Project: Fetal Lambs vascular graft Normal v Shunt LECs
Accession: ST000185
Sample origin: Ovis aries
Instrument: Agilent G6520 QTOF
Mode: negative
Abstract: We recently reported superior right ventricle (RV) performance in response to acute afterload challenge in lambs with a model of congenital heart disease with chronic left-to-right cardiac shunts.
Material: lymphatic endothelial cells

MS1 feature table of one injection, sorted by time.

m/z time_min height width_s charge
438.852 20.35 1.3e3 10 -
201.024 20.35 1.3e3 16 -
300.992 20.35 1.1e3 23 -
278.945 20.37 1.2e3 38 -
172.829 20.39 1.0e3 74 -
251.016 20.40 9.2e2 32 -
196.882 20.42 1.3e3 18 -
473.266 20.42 9.2e2 17 -
370.866 20.42 9.2e2 13 -
98.951 20.42 8.1e2 22 -
129.091 20.42 8.0e2 12 -
408.860 20.44 1.4e3 274 -
191.013 20.44 1.2e3 15 -
201.112 20.44 8.3e2 61 -
406.860 20.44 7.9e2 11 -
338.979 20.45 9.4e2 11 -
193.026 20.47 1.6e3 12 -
407.278 20.49 9.5e2 73 -
291.200 20.49 8.6e2 21 -
174.955 20.50 1.6e3 21 -
176.929 20.50 1.1e3 76 -
426.019 20.52 9.1e2 16 -
205.017 20.55 8.5e2 14 -
156.947 20.57 1.5e3 30 -
256.235 20.57 1.1e3 7 -
184.985 20.57 8.8e2 9 -
223.023 20.59 1.0e3 20 -
252.905 20.60 1.2e3 23 -
209.005 20.60 1.1e3 150 -
338.893 20.60 1.0e3 33 -
323.011 20.60 8.2e2 9 -
300.990 20.62 1.1e3 26 -
457.833 20.62 8.2e2 24 -
286.910 20.64 8.7e2 37 -
396.216 20.65 1.0e3 62 -
440.856 20.67 1.3e3 40 -
216.924 20.67 1.1e3 73 -
278.941 20.69 1.2e3 17 -
264.035 20.69 8.7e2 6 -
198.957 20.70 9.8e2 21 -
311.169 20.70 8.8e2 17 -
199.167 20.70 8.5e2 14 -
248.970 20.72 1.6e3 12 -
223.020 20.72 1.0e3 9 -
294.885 20.72 8.0e2 14 -
410.851 20.74 1.4e3 12 -
436.862 20.74 1.3e3 27 -
122.968 20.75 9.9e2 28 -
251.018 20.77 9.1e2 24 -
253.026 20.77 8.9e2 31 -
176.979 20.77 8.7e2 8 -
243.966 20.79 8.3e2 23 -
282.252 20.80 1.4e3 73 -
222.029 20.80 1.0e3 14 -
406.867 20.80 9.2e2 24 -
161.004 20.80 8.1e2 44 -
233.925 20.82 1.1e3 51 -
216.922 20.82 9.4e2 6 -
186.973 20.82 9.1e2 7 -
424.838 20.82 8.8e2 29 -
274.880 20.84 9.8e2 11 -
358.876 20.84 7.9e2 12 -
134.971 20.85 8.0e2 48 -
276.948 20.87 1.3e3 11 -
434.867 20.87 1.1e3 42 -
691.966 20.87 9.3e2 9 -
280.236 20.87 8.5e2 39 -
156.948 20.89 1.6e3 16 -
398.864 20.89 1.2e3 7 -
191.008 20.89 1.1e3 18 -
422.839 20.89 9.5e2 19 -
223.022 20.92 1.4e3 58 -
429.243 20.92 8.3e2 34 -
338.892 20.94 1.2e3 10 -
250.017 20.94 9.5e2 15 -
227.203 20.94 8.6e2 25 -
257.922 20.94 8.5e2 18 -
319.228 20.94 8.2e2 16 -
201.025 20.95 1.4e3 31 -
265.148 20.95 9.8e2 27 -
171.136 20.97 1.3e3 14 -
199.170 20.97 9.0e2 114 -
291.197 20.99 8.5e2 22 -
414.847 21.02 1.5e3 8 -
410.852 21.02 1.4e3 12 -
265.033 21.02 1.1e3 18 -
274.882 21.02 9.1e2 7 -
407.280 21.02 8.9e2 14 -
294.886 21.02 8.8e2 13 -
171.139 21.04 1.1e3 17 -
252.903 21.05 1.3e3 23 -
496.877 21.07 8.8e2 35 -
198.953 21.07 8.3e2 8 -
436.858 21.09 1.6e3 60 -
186.974 21.09 9.7e2 10 -
286.912 21.10 8.8e2 22 -
264.034 21.10 8.0e2 11 -
358.878 21.15 8.8e2 10 -
325.186 21.15 8.4e2 30 -
300.991 21.15 8.3e2 7 -
430.841 21.15 8.0e2 47 -
168.836 21.15 8.0e2 98 -
176.043 21.17 1.0e3 22 -
578.816 21.17 9.7e2 40 -
440.860 21.19 1.4e3 32 -
172.830 21.19 1.0e3 67 -
424.837 21.19 8.7e2 37 -
196.883 21.20 1.4e3 25 -
280.938 21.20 1.1e3 49 -
552.818 21.22 9.6e2 80 -
138.940 21.22 8.3e2 49 -
234.920 21.24 1.2e3 56 -
311.167 21.24 8.8e2 29 -
473.846 21.25 1.4e3 55 -
171.137 21.25 1.2e3 69 -
191.012 21.25 1.0e3 21 -
325.182 21.25 9.1e2 15 -
227.201 21.25 8.4e2 36 -
199.168 21.29 9.4e2 18 -
198.959 21.29 8.9e2 34 -
536.807 21.29 8.8e2 30 -
136.872 21.29 8.3e2 50 -
458.831 21.29 8.0e2 14 -
122.967 21.30 1.2e3 30 -
218.923 21.30 8.4e2 15 -
416.805 21.32 8.2e2 12 -
434.869 21.34 8.9e2 11 -
305.219 21.34 8.7e2 33 -
691.974 21.35 1.3e3 354 -
265.036 21.35 9.8e2 29 -
422.845 21.39 8.7e2 21 -
256.235 21.42 1.2e3 87 -
216.923 21.45 1.2e3 52 -
233.042 21.45 1.1e3 9 -
443.254 21.45 8.4e2 18 -
264.032 21.45 8.3e2 12 -
176.928 21.47 1.1e3 24 -
222.026 21.47 1.0e3 134 -
338.897 21.50 1.4e3 50 -
278.943 21.50 1.4e3 45 -
473.850 21.50 1.2e3 11 -
422.844 21.50 8.9e2 19 -
122.970 21.50 8.3e2 20 -
300.994 21.52 1.1e3 46 -
594.775 21.52 9.0e2 55 -
218.927 21.54 7.9e2 15 -
248.970 21.55 1.6e3 14 -
161.004 21.55 1.1e3 40 -
407.275 21.55 8.5e2 14 -
193.027 21.57 1.6e3 41 -
166.022 21.57 1.2e3 57 -
192.885 21.60 1.4e3 10 -
234.922 21.60 1.2e3 47 -
536.809 21.60 9.8e2 16 -
233.924 21.62 9.4e2 33 -
259.923 21.62 7.9e2 37 -
300.989 21.67 8.4e2 8 -
214.916 21.67 7.9e2 21 -
458.828 21.72 8.5e2 39 -
496.873 21.72 8.0e2 7 -
259.920 21.72 8.0e2 49 -
218.924 21.75 1.1e3 18 -
205.017 21.75 8.2e2 16 -
176.930 21.77 1.1e3 17 -
325.184 21.77 8.5e2 35 -
233.922 21.79 1.1e3 17 -
137.938 21.79 7.9e2 6 -
440.864 21.80 1.5e3 8 -
223.024 21.80 1.2e3 6 -
186.974 21.80 1.1e3 27 -
198.955 21.80 9.9e2 32 -
286.910 21.80 8.6e2 32 -
265.146 21.82 8.9e2 41 -
473.270 21.82 8.2e2 10 -
248.970 21.84 1.5e3 9 -
338.894 21.84 1.4e3 20 -
354.849 21.84 8.3e2 25 -
278.942 21.85 1.3e3 24 -
300.992 21.85 9.0e2 13 -
594.768 21.87 1.0e3 9 -
460.892 21.87 8.0e2 10 -
438.859 21.89 1.4e3 8 -
196.879 21.89 1.3e3 30 -
251.018 21.90 9.0e2 52 -
424.842 21.90 8.7e2 24 -
370.868 21.92 1.5e3 120 -
396.214 21.92 8.3e2 12 -
253.029 21.94 9.7e2 11 -
136.872 21.94 9.3e2 24 -
284.268 21.94 8.6e2 58 -
161.002 21.94 8.6e2 28 -
233.924 21.94 8.5e2 10 -
473.258 21.94 8.3e2 17 -
227.201 21.95 8.1e2 15 -
257.922 21.97 1.1e3 59 -
1031.013 21.97 1.0e3 168 -
197.039 21.97 8.7e2 7 -
233.040 21.99 7.9e2 24 -
443.253 22.00 8.8e2 30 -
252.905 22.02 1.3e3 52 -
